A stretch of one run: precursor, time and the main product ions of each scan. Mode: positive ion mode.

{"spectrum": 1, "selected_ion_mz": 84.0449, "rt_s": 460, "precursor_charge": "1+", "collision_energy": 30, "data": [[55.0552, 3.2], [56.0503, 19.8], [56.9655, 0.5], [71.9531, 0.5], [84.0454, 100.0]]}

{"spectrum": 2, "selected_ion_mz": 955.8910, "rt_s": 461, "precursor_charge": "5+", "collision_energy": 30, "data": [[355.1590, 40.9], [730.3819, 43.7], [803.4094, 39.1], [823.4365, 46.1], [913.4610, 42.4], [1036.8557, 41.8], [1042.5105, 43.3], [1106.8925, 55.4], [1107.2565, 42.4], [1107.5621, 42.7], [1369.6899, 53.4], [1458.7330, 100.0], [1459.7371, 90.4], [1460.7391, 40.6]]}

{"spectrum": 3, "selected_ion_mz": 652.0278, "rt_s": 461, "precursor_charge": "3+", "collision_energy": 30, "data": [[199.1809, 9.9], [570.8473, 16.7], [571.8208, 12.2], [628.3604, 18.9], [628.8708, 10.6], [676.3972, 12.5], [684.9012, 100.0], [685.4105, 90.3], [685.9057, 35.3], [733.4249, 10.6], [783.9719, 12.0], [797.4680, 12.4], [797.9595, 10.8], [912.5048, 15.1]]}

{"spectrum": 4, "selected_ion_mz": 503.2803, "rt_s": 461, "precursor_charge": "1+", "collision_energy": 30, "data": [[89.0604, 5.6], [114.0553, 2.2], [133.0866, 2.8], [142.0501, 2.6], [154.9028, 1.2], [160.0601, 100.0], [161.0638, 2.8], [204.0875, 2.9], [228.0137, 1.3], [231.8562, 1.2], [273.2673, 1.4], [358.3044, 1.3], [468.1321, 1.5], [468.2474, 1.3]]}

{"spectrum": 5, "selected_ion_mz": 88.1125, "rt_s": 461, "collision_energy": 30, "data": [[56.0503, 4.6], [60.0818, 2.1], [69.0707, 3.8], [70.0662, 100.0], [72.0817, 2.1], [72.9988, 9.0]]}

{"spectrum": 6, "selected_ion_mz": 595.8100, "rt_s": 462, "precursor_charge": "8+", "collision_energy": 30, "data": [[355.1602, 58.7], [386.2091, 62.7], [417.2467, 68.2], [546.2910, 52.9], [585.2552, 100.0], [649.8427, 77.3], [656.3486, 65.0], [716.2866, 49.8], [721.3865, 56.3], [785.4103, 53.4], [787.3344, 55.3], [901.4590, 52.6], [938.5013, 51.3], [4308.9092, 55.3]]}

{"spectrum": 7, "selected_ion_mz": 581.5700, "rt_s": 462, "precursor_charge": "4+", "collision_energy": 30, "data": [[181.0959, 29.3], [230.1512, 44.7], [262.1168, 27.1], [366.2099, 41.4], [380.2115, 32.6], [460.2217, 40.3], [479.2597, 50.6], [538.8002, 27.1], [574.3190, 33.0], [609.8128, 55.1], [610.3254, 33.9], [731.4105, 82.6], [759.4119, 100.0], [760.4280, 34.0]]}

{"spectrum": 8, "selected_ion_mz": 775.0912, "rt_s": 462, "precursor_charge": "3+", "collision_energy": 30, "data": [[230.1507, 35.4], [470.2526, 30.1], [574.3190, 26.2], [609.8239, 44.6], [610.3253, 24.1], [731.4113, 88.0], [732.4274, 27.2], [759.4141, 100.0], [760.4095, 41.1], [806.4655, 37.4], [957.5194, 24.0], [1006.5657, 59.2], [1007.5964, 28.0], [1219.6676, 23.3]]}

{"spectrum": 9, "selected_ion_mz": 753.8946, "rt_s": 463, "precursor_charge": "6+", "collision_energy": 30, "data": [[569.2592, 39.5], [679.8619, 76.5], [680.3667, 60.0], [689.3585, 62.3], [773.3142, 36.4], [802.4470, 35.6], [880.9924, 39.6], [886.3716, 100.0], [887.3669, 38.5], [903.4870, 67.4], [1032.5266, 69.2], [1033.5347, 36.7], [1358.7189, 66.7], [1359.7158, 52.3]]}

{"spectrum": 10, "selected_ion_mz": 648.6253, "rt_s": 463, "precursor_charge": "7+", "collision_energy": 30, "data": [[560.3250, 35.2], [569.2615, 32.9], [580.8222, 29.6], [679.8629, 100.0], [680.3687, 44.3], [689.3551, 64.5], [690.3575, 23.4], [773.3181, 24.4], [802.4463, 32.7], [902.3581, 30.1], [903.4904, 42.7], [1032.5245, 60.8], [1358.7172, 34.7], [1359.7152, 33.6]]}

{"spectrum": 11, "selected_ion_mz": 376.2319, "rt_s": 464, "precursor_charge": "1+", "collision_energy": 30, "data": [[75.0246, 49.6], [81.0410, 61.4], [127.8868, 69.3], [155.0712, 62.5], [169.0871, 100.0], [197.0807, 77.6], [205.9053, 56.8]]}

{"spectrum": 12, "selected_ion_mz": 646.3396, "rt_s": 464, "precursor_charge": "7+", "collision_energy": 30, "data": [[560.3220, 46.0], [569.2575, 77.9], [679.8602, 100.0], [680.3659, 76.4], [689.3561, 81.2], [773.3127, 44.1], [802.4424, 50.4], [886.3654, 72.5], [903.4855, 77.7], [904.4912, 35.7], [1032.5245, 79.5], [1033.5314, 41.5], [1358.7151, 49.4], [1359.7136, 36.5]]}

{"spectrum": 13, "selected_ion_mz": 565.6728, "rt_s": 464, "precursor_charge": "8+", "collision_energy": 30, "data": [[560.3104, 33.9], [569.2588, 100.0], [570.2639, 25.6], [679.8613, 84.7], [680.3659, 49.7], [680.8692, 24.5], [689.3574, 64.9], [773.3140, 31.5], [802.4443, 34.2], [903.4868, 59.4], [904.4955, 29.0], [1032.5269, 64.8], [1033.5341, 30.7], [1358.7183, 33.4]]}

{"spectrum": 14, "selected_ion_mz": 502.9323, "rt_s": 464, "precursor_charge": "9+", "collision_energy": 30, "data": [[327.2045, 23.6], [453.9195, 25.4], [456.2080, 44.0], [486.2603, 37.3], [560.3093, 44.7], [569.2545, 51.5], [580.8222, 29.0], [679.8571, 71.5], [680.3668, 52.4], [689.3603, 100.0], [802.4463, 29.3], [903.4862, 73.4], [1032.5188, 67.5], [1033.5376, 34.4]]}

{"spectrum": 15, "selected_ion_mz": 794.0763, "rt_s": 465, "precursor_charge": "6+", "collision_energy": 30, "data": [[405.6904, 38.2], [729.8755, 100.0], [730.3814, 60.3], [773.8894, 37.6], [774.4001, 38.7], [787.8975, 79.4], [788.4157, 69.3], [803.3917, 53.0], [834.9424, 39.1], [835.4460, 43.8], [901.4846, 39.6], [905.4366, 52.0], [907.8071, 40.8], [916.3763, 37.0]]}

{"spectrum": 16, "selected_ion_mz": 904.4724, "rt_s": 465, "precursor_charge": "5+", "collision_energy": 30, "data": [[679.8604, 49.9], [680.3661, 36.2], [689.3575, 40.5], [886.3687, 38.4], [1032.5262, 60.0], [1033.5297, 32.7], [1041.2990, 34.7], [1041.5540, 67.4], [1041.8090, 84.9], [1042.0642, 72.8], [1042.2876, 45.7], [1174.6516, 36.7], [1358.7150, 100.0], [1359.7118, 71.9]]}

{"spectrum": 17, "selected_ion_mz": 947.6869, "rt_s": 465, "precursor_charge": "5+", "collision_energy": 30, "data": [[787.8950, 38.9], [788.3984, 36.3], [905.4417, 41.1], [944.4979, 32.1], [944.6907, 29.6], [947.6996, 29.8], [1095.3243, 42.5], [1095.5651, 91.2], [1095.8058, 100.0], [1096.0811, 94.0], [1096.3220, 64.5], [1096.5631, 31.9], [1574.8212, 44.3], [1575.8263, 32.4]]}

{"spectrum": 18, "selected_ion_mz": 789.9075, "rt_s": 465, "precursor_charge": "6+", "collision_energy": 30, "data": [[519.2871, 26.8], [776.3860, 29.6], [787.8990, 100.0], [788.4023, 85.5], [886.3726, 75.1], [887.3681, 33.1], [905.4231, 46.6], [917.5067, 26.0], [935.2626, 29.3], [935.5068, 24.6], [1018.5123, 24.6], [1119.5488, 32.7], [1248.6127, 30.6], [1574.8312, 27.6]]}

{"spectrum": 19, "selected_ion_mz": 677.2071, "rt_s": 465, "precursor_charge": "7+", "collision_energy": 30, "data": [[519.2866, 29.7], [530.1948, 22.4], [569.2593, 53.0], [648.3336, 21.9], [773.3150, 26.1], [776.3839, 34.5], [787.8978, 100.0], [788.4012, 80.2], [788.9040, 33.0], [886.3710, 55.5], [887.3653, 25.3], [905.4207, 51.1], [1119.5833, 33.9], [1248.6116, 29.5]]}

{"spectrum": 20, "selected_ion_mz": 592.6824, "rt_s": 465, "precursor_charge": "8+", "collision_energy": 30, "data": [[519.2874, 32.0], [569.2587, 75.1], [648.3344, 23.9], [688.8627, 23.4], [689.3528, 19.6], [773.3130, 21.6], [776.3845, 33.5], [787.8979, 100.0], [788.4012, 76.0], [788.9048, 33.0], [905.4221, 45.8], [1018.5123, 19.9], [1119.5470, 33.8], [1248.6095, 28.1]]}

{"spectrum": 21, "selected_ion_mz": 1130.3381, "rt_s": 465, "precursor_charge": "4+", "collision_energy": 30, "data": [[1130.3539, 18.3], [1358.7137, 100.0], [1359.7104, 68.4], [1360.7543, 25.5], [1382.7300, 22.2], [1383.0714, 20.1], [1388.0609, 29.6], [1388.4043, 79.4], [1388.7478, 93.5], [1389.0914, 71.5], [1389.3861, 50.8], [1389.7300, 23.5], [1403.2422, 21.1], [1403.7408, 18.6]]}

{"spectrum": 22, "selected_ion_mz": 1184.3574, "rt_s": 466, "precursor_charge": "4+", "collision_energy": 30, "data": [[1374.7166, 22.0], [1389.7280, 20.3], [1403.2402, 20.2], [1454.7710, 23.3], [1455.0868, 21.8], [1460.1008, 31.2], [1460.4185, 88.8], [1460.7361, 100.0], [1461.1068, 87.0], [1461.4247, 62.9], [1461.7427, 31.4], [1574.8184, 82.1], [1575.8245, 63.4], [1576.8328, 27.7]]}

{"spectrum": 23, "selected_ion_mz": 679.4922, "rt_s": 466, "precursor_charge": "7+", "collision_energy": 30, "data": [[519.2881, 22.3], [569.2556, 37.0], [624.8070, 21.1], [648.3369, 20.1], [688.8632, 21.4], [689.3608, 23.2], [776.3846, 29.6], [787.8986, 100.0], [788.4014, 72.4], [788.8992, 24.7], [902.3602, 28.3], [905.4261, 42.4], [1119.5834, 32.8], [1248.6165, 27.2]]}

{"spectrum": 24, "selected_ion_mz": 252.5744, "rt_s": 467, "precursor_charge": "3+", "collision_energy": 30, "data": [[57.0709, 12.7], [58.0659, 100.0], [98.9843, 21.1], [113.0603, 4.2], [140.1438, 49.5], [141.1471, 6.1], [197.1175, 12.1], [308.7941, 22.3], [309.2931, 6.8], [335.2425, 4.3], [365.3144, 18.5], [366.3164, 4.6], [401.2174, 4.5], [477.4430, 14.5]]}

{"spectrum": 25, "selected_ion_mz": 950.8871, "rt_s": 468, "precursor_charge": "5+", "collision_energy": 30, "data": [[776.3826, 56.6], [787.8999, 78.8], [788.4003, 82.3], [905.4507, 82.4], [938.5010, 58.8], [947.7031, 70.0], [947.8969, 56.5], [952.5084, 74.3], [1083.8330, 52.7], [1099.5697, 100.0], [1099.8118, 83.6], [1100.0886, 91.0], [1119.5477, 53.6], [1574.8243, 89.7]]}

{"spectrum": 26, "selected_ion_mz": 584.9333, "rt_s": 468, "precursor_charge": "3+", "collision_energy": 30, "data": [[121.0846, 33.6], [166.0855, 89.6], [188.0736, 54.6], [200.0717, 30.6], [201.1226, 28.1], [233.0967, 100.0], [244.0933, 27.9], [246.0766, 36.9], [261.0897, 51.3], [263.1057, 26.7], [280.1291, 28.3], [376.1174, 39.6], [986.4579, 21.2], [1114.5222, 20.5]]}

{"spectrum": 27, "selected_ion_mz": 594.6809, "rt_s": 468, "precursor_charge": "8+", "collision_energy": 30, "data": [[519.2881, 33.9], [569.2615, 64.3], [739.3760, 27.2], [776.3866, 26.7], [779.4115, 27.2], [787.8963, 94.8], [788.4005, 100.0], [788.9083, 59.4], [794.9109, 31.7], [905.4252, 56.4], [906.4338, 25.5], [916.4816, 25.4], [1119.5856, 35.5], [1248.6140, 37.0]]}

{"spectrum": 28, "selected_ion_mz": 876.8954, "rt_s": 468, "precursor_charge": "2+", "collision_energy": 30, "data": [[188.0730, 39.6], [214.1184, 41.9], [233.0966, 97.4], [261.0892, 88.4], [263.1017, 37.4], [280.1291, 51.2], [376.1175, 100.0], [687.8015, 38.5], [714.8344, 40.3], [723.3367, 56.4], [1002.4593, 41.9], [1117.4867, 91.3], [1118.4862, 53.0], [1374.5780, 40.5]]}

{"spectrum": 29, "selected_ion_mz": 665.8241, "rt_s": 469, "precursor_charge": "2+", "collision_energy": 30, "data": [[129.1024, 38.5], [163.6199, 27.2], [187.1444, 66.2], [194.9000, 25.8], [201.0685, 49.6], [215.1414, 55.3], [253.0800, 28.3], [380.4719, 31.8], [415.2975, 26.9], [885.4520, 100.0], [1057.4873, 61.9], [1058.4991, 32.8], [1085.4940, 43.8], [1116.5012, 30.9]]}

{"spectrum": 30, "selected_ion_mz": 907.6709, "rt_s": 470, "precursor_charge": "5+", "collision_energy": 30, "data": [[679.8572, 57.9], [680.3724, 44.5], [689.3527, 42.9], [903.4955, 56.9], [904.4698, 73.9], [1032.5275, 52.6], [1045.2971, 35.0], [1045.5536, 55.4], [1045.8102, 62.0], [1046.0669, 37.2], [1174.3114, 39.7], [1174.6550, 42.8], [1358.7241, 100.0], [1359.7126, 56.1]]}

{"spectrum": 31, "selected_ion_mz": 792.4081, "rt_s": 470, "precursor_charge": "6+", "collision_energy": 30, "data": [[569.2566, 45.5], [773.3070, 38.2], [787.8983, 96.9], [788.4029, 75.8], [788.8992, 39.9], [790.4131, 42.8], [794.9072, 100.0], [795.4177, 95.6], [795.9301, 47.9], [886.3674, 69.8], [902.3580, 38.8], [905.4456, 41.1], [919.4532, 45.1], [934.9887, 38.3]]}

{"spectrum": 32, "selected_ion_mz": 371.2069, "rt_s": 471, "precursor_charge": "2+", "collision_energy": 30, "data": [[57.0709, 19.3], [70.0662, 75.1], [71.0863, 23.7], [75.0269, 12.4], [85.1019, 17.7], [86.0969, 10.7], [116.0709, 100.0], [117.0737, 22.8], [127.0865, 41.3], [129.0545, 10.4], [155.0817, 22.0], [410.2551, 19.3], [587.3313, 29.4], [598.3541, 16.1]]}

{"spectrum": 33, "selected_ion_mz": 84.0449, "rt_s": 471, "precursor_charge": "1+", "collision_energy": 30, "data": [[55.0552, 3.8], [56.0503, 21.7], [56.9655, 0.5], [71.9525, 0.8], [84.0454, 100.0]]}

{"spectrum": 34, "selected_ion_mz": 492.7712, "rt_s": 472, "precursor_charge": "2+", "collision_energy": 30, "data": [[70.0662, 27.8], [72.0817, 100.0], [90.0557, 41.0], [129.1025, 32.4], [170.0441, 20.7], [187.0716, 26.5], [205.0809, 86.1], [369.1793, 42.9], [458.2245, 21.6], [481.3153, 20.5], [509.3110, 20.7], [527.3152, 25.4], [663.3819, 35.7], [681.3969, 20.7]]}

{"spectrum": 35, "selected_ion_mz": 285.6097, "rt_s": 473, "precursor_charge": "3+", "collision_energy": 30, "data": [[69.8365, 5.6], [140.1440, 100.0], [141.1477, 9.1], [165.0903, 13.3], [205.1229, 4.7], [251.1283, 11.9], [269.1375, 8.6], [302.2797, 6.0], [464.4186, 27.6], [465.4253, 6.4], [490.4365, 4.7], [576.5447, 12.0], [603.5500, 15.7], [604.5606, 5.6]]}

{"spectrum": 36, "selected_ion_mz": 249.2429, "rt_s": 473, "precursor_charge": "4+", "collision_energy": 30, "data": [[71.2897, 7.8], [140.1440, 100.0], [141.1471, 11.8], [161.0967, 11.9], [204.1373, 7.3], [302.2797, 10.4], [302.7838, 6.3], [358.3436, 20.0], [358.8453, 11.5], [464.4170, 27.8], [465.4253, 5.1], [576.5502, 13.0], [577.5439, 9.1], [603.5468, 7.7]]}

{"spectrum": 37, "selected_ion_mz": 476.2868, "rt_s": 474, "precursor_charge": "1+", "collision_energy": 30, "data": [[71.0499, 2.9], [71.8784, 2.6], [87.0451, 2.1], [89.0605, 7.2], [103.0570, 3.4], [114.0600, 12.6], [115.0565, 100.0], [117.0918, 1.9], [133.0659, 8.8], [158.0877, 6.9], [159.0832, 56.3], [160.0872, 2.0], [202.1137, 2.1], [203.1089, 21.6]]}

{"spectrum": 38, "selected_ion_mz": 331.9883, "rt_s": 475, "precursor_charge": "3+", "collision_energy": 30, "data": [[98.9847, 11.0], [140.1441, 100.0], [141.1474, 9.3], [371.8512, 12.2], [372.3477, 5.3], [427.9164, 13.7], [428.4123, 7.9], [576.5469, 3.4], [603.5498, 17.4], [604.5599, 5.0], [715.6736, 18.4], [716.6899, 7.4], [741.6968, 4.4], [742.6938, 5.4]]}

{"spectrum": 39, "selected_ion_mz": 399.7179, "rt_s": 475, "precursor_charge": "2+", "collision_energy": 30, "data": [[70.0661, 95.0], [87.0558, 23.4], [115.0507, 19.0], [116.0709, 100.0], [169.1350, 13.3], [215.1385, 12.3], [285.1631, 14.8], [342.7002, 15.9], [467.2687, 12.5], [488.2702, 10.1], [569.3262, 9.7], [587.3293, 22.9], [655.3613, 15.2], [684.3757, 17.9]]}

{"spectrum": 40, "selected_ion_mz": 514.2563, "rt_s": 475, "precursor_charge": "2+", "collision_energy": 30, "data": [[72.0817, 36.4], [74.0608, 27.1], [86.0970, 100.0], [120.0661, 71.4], [130.0509, 28.0], [213.1233, 51.0], [217.0820, 81.5], [235.0941, 43.7], [243.6382, 24.9], [381.1556, 28.5], [468.1898, 31.0], [563.2552, 45.3], [581.2626, 51.7], [680.3353, 35.4]]}

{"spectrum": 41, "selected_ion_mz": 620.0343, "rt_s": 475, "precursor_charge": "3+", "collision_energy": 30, "data": [[171.1132, 34.8], [199.1069, 31.2], [330.2006, 41.7], [656.9213, 39.7], [657.4151, 30.9], [705.4338, 29.7], [742.9504, 72.7], [743.4507, 48.6], [750.9476, 100.0], [751.4556, 84.2], [751.9648, 29.0], [755.9517, 63.1], [756.4454, 56.0], [764.9578, 54.9]]}

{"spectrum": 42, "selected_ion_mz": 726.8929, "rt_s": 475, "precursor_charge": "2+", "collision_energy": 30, "data": [[185.1640, 75.5], [213.0882, 57.1], [216.0994, 26.3], [302.1348, 100.0], [723.3755, 16.7], [812.4211, 69.2], [813.4239, 21.1], [911.5026, 30.1], [1025.5175, 22.6], [1123.6615, 97.8], [1124.6716, 51.1], [1151.6311, 25.2], [1240.6149, 36.7], [1241.6138, 24.7]]}

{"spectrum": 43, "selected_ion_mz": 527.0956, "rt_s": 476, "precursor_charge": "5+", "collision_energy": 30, "data": [[399.2353, 20.8], [529.2844, 19.7], [616.0135, 17.2], [621.3542, 33.9], [621.6916, 34.9], [622.3555, 30.5], [629.3331, 36.2], [657.3206, 100.0], [658.3308, 29.5], [686.8785, 15.4], [695.8960, 29.2], [786.9575, 17.2], [795.4638, 31.4], [795.9536, 28.3]]}

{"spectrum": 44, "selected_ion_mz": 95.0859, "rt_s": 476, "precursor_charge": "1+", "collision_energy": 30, "data": [[63.0886, 10.8], [67.0552, 76.3], [93.0708, 15.0], [95.0863, 100.0]]}

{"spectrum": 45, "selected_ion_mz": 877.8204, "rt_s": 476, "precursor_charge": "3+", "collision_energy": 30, "data": [[730.0642, 4.8], [829.4551, 6.5], [829.7937, 8.3], [830.1126, 6.4], [835.1273, 37.6], [835.4681, 34.9], [835.7878, 19.8], [836.1317, 8.4], [871.8194, 6.9], [872.1596, 27.6], [872.4781, 28.1], [872.8179, 26.2], [873.1586, 9.8], [877.8293, 100.0]]}

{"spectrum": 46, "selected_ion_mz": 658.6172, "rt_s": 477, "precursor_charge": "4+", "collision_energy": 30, "data": [[528.2811, 31.6], [654.3707, 52.8], [654.6108, 28.2], [658.6172, 100.0], [695.8936, 36.8], [696.3972, 36.7], [759.9302, 34.6], [760.4434, 38.4], [795.4604, 87.0], [795.9496, 58.4], [796.4596, 50.3], [914.4547, 29.1], [931.5286, 35.9], [932.0447, 30.6]]}

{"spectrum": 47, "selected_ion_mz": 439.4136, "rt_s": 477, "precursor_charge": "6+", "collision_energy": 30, "data": [[242.1982, 42.9], [270.1957, 81.2], [399.2353, 93.5], [466.2643, 55.0], [466.5223, 49.7], [528.2811, 100.0], [573.3281, 45.5], [621.6934, 53.6], [629.3347, 44.8], [657.3227, 47.3], [686.8956, 43.9], [695.8960, 47.8], [696.4012, 56.1], [731.4132, 43.9]]}

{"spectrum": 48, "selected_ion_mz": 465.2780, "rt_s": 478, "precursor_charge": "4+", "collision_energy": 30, "data": [[132.1024, 100.0], [171.1132, 30.6], [621.3830, 64.7], [621.8829, 60.1], [656.9186, 53.9], [657.4109, 42.1], [705.9276, 31.5], [706.4215, 45.3], [742.9514, 51.0], [743.4526, 32.8], [750.9460, 71.8], [751.4568, 86.3], [755.9512, 60.8], [756.4360, 40.8]]}

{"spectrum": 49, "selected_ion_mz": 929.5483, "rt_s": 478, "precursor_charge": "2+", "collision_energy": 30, "data": [[199.1062, 5.4], [233.1507, 4.4], [330.1998, 9.9], [750.9512, 8.3], [873.0109, 16.4], [873.5043, 10.2], [907.5540, 12.7], [908.0478, 9.3], [908.5342, 5.9], [920.5478, 4.4], [921.0483, 9.7], [921.5552, 7.3], [929.5410, 100.0], [999.6056, 6.0]]}

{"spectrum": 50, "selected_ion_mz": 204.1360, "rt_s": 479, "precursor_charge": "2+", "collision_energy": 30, "data": [[84.0812, 37.4], [86.0970, 17.6], [101.1075, 3.5], [103.0549, 6.4], [120.0812, 100.0], [121.0845, 7.2], [128.9508, 3.3], [129.1023, 30.7], [130.0861, 1.8], [132.1017, 3.3], [147.1126, 10.3], [243.1699, 11.4], [260.1955, 19.3], [261.2020, 2.5]]}

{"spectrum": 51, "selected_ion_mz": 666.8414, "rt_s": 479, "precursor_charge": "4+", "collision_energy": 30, "data": [[187.0718, 30.9], [189.0880, 22.8], [217.0818, 27.8], [227.0664, 89.8], [245.0758, 20.8], [258.1105, 27.4], [288.1182, 27.2], [316.1154, 100.0], [387.1526, 41.7], [938.5272, 21.6], [939.0151, 20.5], [982.5280, 24.6], [1016.5504, 20.2], [1090.5640, 31.9]]}

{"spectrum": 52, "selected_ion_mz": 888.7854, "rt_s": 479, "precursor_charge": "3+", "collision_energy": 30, "data": [[227.0660, 36.7], [245.0759, 14.7], [288.1180, 20.4], [316.1151, 100.0], [317.1144, 13.9], [387.1524, 48.4], [967.5154, 9.6], [1016.5452, 10.1], [1017.0347, 10.2], [1017.5453, 7.2], [1033.0557, 7.6], [1090.0804, 9.9], [1090.5664, 13.3], [1140.1155, 8.9]]}

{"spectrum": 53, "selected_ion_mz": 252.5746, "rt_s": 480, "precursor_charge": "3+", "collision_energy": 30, "data": [[53.5516, 5.8], [57.0709, 12.8], [58.0659, 100.0], [71.7711, 9.1], [98.9845, 47.5], [113.0603, 5.2], [140.1438, 59.0], [185.9026, 5.4], [195.1015, 6.9], [197.1175, 24.1], [308.7933, 15.8], [309.2931, 7.0], [365.3144, 14.9], [477.4430, 12.2]]}

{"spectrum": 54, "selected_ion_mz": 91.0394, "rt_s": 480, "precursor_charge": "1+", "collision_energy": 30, "data": [[58.0345, 4.5], [59.0310, 35.4], [65.0400, 4.6], [69.8908, 14.2], [70.0662, 9.7], [72.0818, 100.0], [73.0459, 20.8], [77.0416, 14.3]]}

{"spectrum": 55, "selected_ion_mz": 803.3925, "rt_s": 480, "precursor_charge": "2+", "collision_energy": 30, "data": [[129.1031, 100.0], [242.1488, 10.6], [337.2237, 13.5], [355.2366, 17.5], [750.3661, 6.7], [1077.4919, 33.2], [1078.4996, 18.8], [1164.5265, 17.3], [1165.5070, 8.0], [1251.5481, 52.8], [1252.5562, 32.1], [1253.5669, 7.1], [1364.6337, 17.8], [1365.6315, 9.1]]}

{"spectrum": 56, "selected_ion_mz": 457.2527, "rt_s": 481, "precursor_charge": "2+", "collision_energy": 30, "data": [[70.0661, 71.2], [72.0818, 17.7], [84.0454, 9.5], [86.0969, 100.0], [130.0509, 9.8], [148.0599, 28.8], [171.1130, 14.9], [185.1641, 61.3], [213.1586, 34.8], [242.1512, 17.7], [243.1089, 11.8], [249.1098, 14.0], [346.1612, 13.2], [356.1916, 18.0]]}

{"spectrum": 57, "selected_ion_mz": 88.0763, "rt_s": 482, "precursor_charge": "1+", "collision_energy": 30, "data": [[56.0503, 1.2], [68.0504, 0.6], [69.0708, 1.6], [70.0662, 25.1], [72.9987, 2.8], [88.0763, 100.0]]}

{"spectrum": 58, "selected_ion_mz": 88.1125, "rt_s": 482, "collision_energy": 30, "data": [[56.0506, 3.8], [68.0504, 2.5], [69.0706, 4.2], [70.0662, 100.0], [71.0692, 2.0], [72.0451, 3.6], [72.9987, 9.7]]}

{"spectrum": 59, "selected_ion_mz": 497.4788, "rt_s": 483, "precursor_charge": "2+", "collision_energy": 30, "data": [[84.0813, 4.7], [140.1439, 100.0], [141.1471, 4.6], [441.4155, 11.5], [441.9180, 4.8], [497.4750, 5.6], [603.5468, 8.5], [604.5606, 3.2], [715.6691, 6.6], [742.6943, 21.6], [743.6854, 9.9], [854.8157, 28.5], [855.8110, 14.1], [881.8148, 3.7]]}

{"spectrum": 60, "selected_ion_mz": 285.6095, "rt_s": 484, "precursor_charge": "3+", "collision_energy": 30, "data": [[140.1440, 100.0], [141.1466, 9.1], [165.0910, 8.4], [251.1274, 7.3], [269.1374, 5.9], [302.2800, 10.7], [302.7838, 4.5], [351.3006, 4.4], [464.4174, 31.3], [465.4277, 8.3], [576.5443, 11.8], [577.5439, 4.1], [603.5479, 12.7], [604.5606, 5.0]]}

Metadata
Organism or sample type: Homo sapiens
Mass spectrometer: Agilent 6545 QTOF
Material: breast cancer cells
Strain: MDA-MB-231
Genotype: control (empty vector)
Extract: 80% methanol
This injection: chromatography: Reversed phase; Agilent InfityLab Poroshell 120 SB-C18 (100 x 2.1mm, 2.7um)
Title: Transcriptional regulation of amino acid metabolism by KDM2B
